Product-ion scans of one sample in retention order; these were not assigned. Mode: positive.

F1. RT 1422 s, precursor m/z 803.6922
       m/z         RA
   785.696        102
   784.782        215
   783.943         47
   185.995         40
   184.933        206
   184.146        999

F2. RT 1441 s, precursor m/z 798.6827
       m/z         RA
   779.713         26
   614.633         23
   515.379         23
   311.294         22
   283.266         28
   264.269        189
   185.077         70
   184.074        999
   125.000         35

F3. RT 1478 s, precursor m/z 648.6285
       m/z         RA
   648.623        963
   631.511         96
   630.687        999
   612.871         37
   592.459         33
   591.471         23
   590.573         23
   589.407         22
   588.519         40
   442.341         26
   441.372         24
   410.410         25
   280.352         28

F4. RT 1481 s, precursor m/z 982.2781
       m/z         RA
   965.255        279
   505.136        836
   504.117        460
   503.123        685
   431.108        856
   430.115        524
   429.085        999
   357.096        281
   356.134        289
   355.111        507
   343.054        213
   342.085        170
   340.973        284
   299.096        187
   283.070        283
   282.031        238
   281.023        730
   267.035        120

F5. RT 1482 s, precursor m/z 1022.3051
       m/z         RA
  1005.048        845
  1004.163        717
   987.826        275
   964.844        246
   964.073        207
   963.313        149
   962.426        999
   948.593        139
   937.731        435
   912.127        144
   852.788        224
   822.714        139
   806.958        242
   720.875        281
   717.796        160
   664.898        476
   663.985        170
   309.209        194

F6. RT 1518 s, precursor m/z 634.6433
       m/z         RA
   634.645        117
   616.639        242
   615.628         62
   369.393         43
   368.389        100
   284.291         52
   283.283        252
   282.280        231
   266.280        229
   265.272        999
   264.269        902
   254.276         25
   253.273        117
   252.269        115

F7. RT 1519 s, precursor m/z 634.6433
       m/z         RA
   616.562        583
   615.759        999
   604.696         73
   603.673        168
   369.453         51
   266.293        127

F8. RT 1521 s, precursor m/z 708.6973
       m/z         RA
   708.696        999
   691.605        180
   690.669        467
   681.582         28
   673.659         38
   672.651         31
   663.661        111
   650.635        299
   648.728         81
   634.569         28
   632.743        133
   620.613         27
   603.654         36
   523.670         25
   437.430         41
   411.473         42
   409.455         54
   309.309         29

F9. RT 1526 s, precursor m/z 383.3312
       m/z         RA
   366.161         99
   365.274        999
   347.309         70
   341.357         65
   337.265         86
   327.122        318
   325.194         83
   323.211        262
   309.276         81
   295.192        177
   253.112        136
   251.184         68
   239.291         81
   223.129         68
   163.160         78
   157.111         97
   137.069         73
   123.132         87

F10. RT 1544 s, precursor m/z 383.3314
       m/z         RA
   366.235         90
   365.291        999
   341.249         66
   337.274         83
   327.138        360
   325.314         75
   323.223        241
   309.220         82
   301.267         61
   295.252        144
   267.213         57
   253.192        183
   247.269        152
   239.279         97
   183.193         61
   163.190         61
   157.169         90
   123.075         67

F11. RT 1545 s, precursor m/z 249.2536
       m/z         RA
   231.150        148
   207.103         25
   203.144         28
   189.225         29
   132.114        999
   118.111        280

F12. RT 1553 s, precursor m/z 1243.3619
       m/z         RA
  1226.863         47
  1226.021        490
  1225.147        999
  1210.563         49
  1208.277        108
  1207.451        104
  1200.975         44
  1200.299        101
  1199.318        127
  1185.004         68
  1184.031         93
  1183.222        225
  1158.834         52
  1158.033         54
  1112.055         44
  1110.900         51
  1038.830         46
   934.997         48

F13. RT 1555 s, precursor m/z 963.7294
       m/z         RA
   946.804         28
   945.849        205
   945.249         21
   655.510        999
   347.263        146
   329.258         22
   291.233        234

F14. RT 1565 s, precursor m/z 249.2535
       m/z         RA
   231.144        135
   203.160         28
   189.114         21
   132.116        999
   118.105        308

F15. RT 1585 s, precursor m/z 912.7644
       m/z         RA
   895.744        976
   894.177         39
   877.754        127
   615.533         31
   613.501         60
   603.558        129
   602.325         21
   601.564        999
   599.594         43

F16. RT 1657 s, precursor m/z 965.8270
       m/z         RA
   965.821        999
   948.949        155
   947.897        408
   946.945        101
   907.910         61
   906.968         64
   905.816        207
   904.860        159
   880.784        136
   692.737         36
   691.674         54
   664.677         54
   663.690         49
   657.565         46
   656.545        122
   655.603         56
   607.634         40
   291.277         32

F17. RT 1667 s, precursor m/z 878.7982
       m/z         RA
   861.916        593
   843.890         80
   625.586         39
   623.596        999
   605.663        291
   604.637        438
   603.620        284
   602.670        107
   601.638        128
   599.608        802
   597.556        924
   581.623        166
   580.642        285
   579.638        341
   578.629        336
   577.633        285
   576.602         86
   575.564         92

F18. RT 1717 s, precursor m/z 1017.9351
       m/z         RA
   737.785         31
   729.740         42
   661.675         29
   649.656        610
   647.684        287
   565.572         78
   493.516         87
   369.383        999
   243.201         21

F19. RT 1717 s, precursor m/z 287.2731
       m/z         RA
   287.269        999
   259.272        105
   231.140        486
   217.164        314
   205.198        245
   203.156        477
   191.177        296
   189.160        397
   177.127        175
   175.146        822
   163.171        110
   161.117        354
   149.136        161
   147.084        224
   135.090        430
   121.087        194
   109.104        135
    95.093        165

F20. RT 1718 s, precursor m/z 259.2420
       m/z         RA
   231.234        176
   217.238        186
   203.224        999
   189.143        483
   177.186        250
   175.195        396
   165.148         91
   163.166        280
   161.135        328
   149.174        296
   147.109        842
   135.106        154
   133.078        433
   123.063        105
   121.096        136
   119.111        168
   109.112        184
    95.094        160

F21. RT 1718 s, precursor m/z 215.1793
       m/z         RA
   197.120         30
   187.194        915
   174.066         20
   173.140        575
   169.050         21
   159.121        999
   149.149         26
   145.099        532
   135.169        221
   133.134        939
   131.028        177
   127.061         21
   123.113         62
   121.108        341
   117.048         24
   105.109        280
    81.090        128

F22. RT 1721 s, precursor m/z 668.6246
       m/z         RA
   659.955         24
   651.620        203
   650.654        390
   632.831         23
   610.519         32
   609.401         23
   608.302         23
   424.752         26
   386.454         36
   371.353        783
   370.355        999
   369.317        468
   312.357         33
   311.250        825
   297.284         21
   283.263        568

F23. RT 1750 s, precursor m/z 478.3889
       m/z         RA
   469.474         91
   461.334        999
   460.435        931
   459.520        213
   443.317        238
   442.315        165
   435.371        160
   434.374        116
   433.291        106
   421.186        264
   420.264        231
   419.250        329
   418.261        274
   414.857         77
   391.415        156
   365.187        103
   348.287         78
   341.401         70

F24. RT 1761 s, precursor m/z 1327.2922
       m/z         RA
  1310.462        686
  1308.745        504
  1299.025        496
  1291.886        999
  1278.212        612
  1269.694        500
  1267.112        727
  1237.412        494
  1215.322        432
  1169.041        406
  1086.268        379
  1026.937        560
  1001.421        413
   951.350        363
   926.024        406
   731.934        550
   674.656        365
   665.514        453

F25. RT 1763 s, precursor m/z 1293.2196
       m/z         RA
  1275.722        999
  1274.777        911
  1257.867        346
  1246.912        225
  1242.996        189
  1238.885        212
  1236.865        187
  1235.014        601
  1233.209        420
  1208.209        310
  1199.588        211
  1127.886        314
  1119.442        288
  1117.998        252
  1097.898        332
  1059.984        452
  1053.971        205
   923.873        211

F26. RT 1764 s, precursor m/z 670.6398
       m/z         RA
   670.649        999
   653.578        317
   652.704        455
   635.565         78
   634.797         66
   613.375         48
   612.445         62
   611.345         68
   610.431         72
   532.540         68
   411.403         37
   397.342         37
   371.416         58
   370.450         64
   369.388         60
   367.232         46
   303.301        120
   283.323        143

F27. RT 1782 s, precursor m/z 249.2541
       m/z         RA
   231.180        110
   203.206         21
   191.196         21
   189.211         22
   132.158        999
   118.141        278

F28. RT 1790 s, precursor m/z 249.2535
       m/z         RA
   231.134        116
   207.170         21
   189.126         22
   132.122        999
   118.139        277

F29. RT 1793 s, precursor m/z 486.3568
       m/z         RA
   469.333        795
   468.285        732
   458.422         60
   451.312        113
   450.303         71
   442.520         64
   441.371         72
   429.036         60
   428.250        136
   427.181         69
   426.072        290
   424.424         63
   401.205        167
   399.283        999
   396.338         55
   356.313         54
   354.317         69
   283.314         58

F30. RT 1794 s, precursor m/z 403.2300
       m/z         RA
   386.250         40
   385.275        158
   384.321         52
   367.328         27
   361.291         35
   359.267         21
   345.102         32
   343.090         42
   329.207        261
   284.294        305
   283.293        999
   255.129         25

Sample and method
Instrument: LTQ Velos ETD
Sample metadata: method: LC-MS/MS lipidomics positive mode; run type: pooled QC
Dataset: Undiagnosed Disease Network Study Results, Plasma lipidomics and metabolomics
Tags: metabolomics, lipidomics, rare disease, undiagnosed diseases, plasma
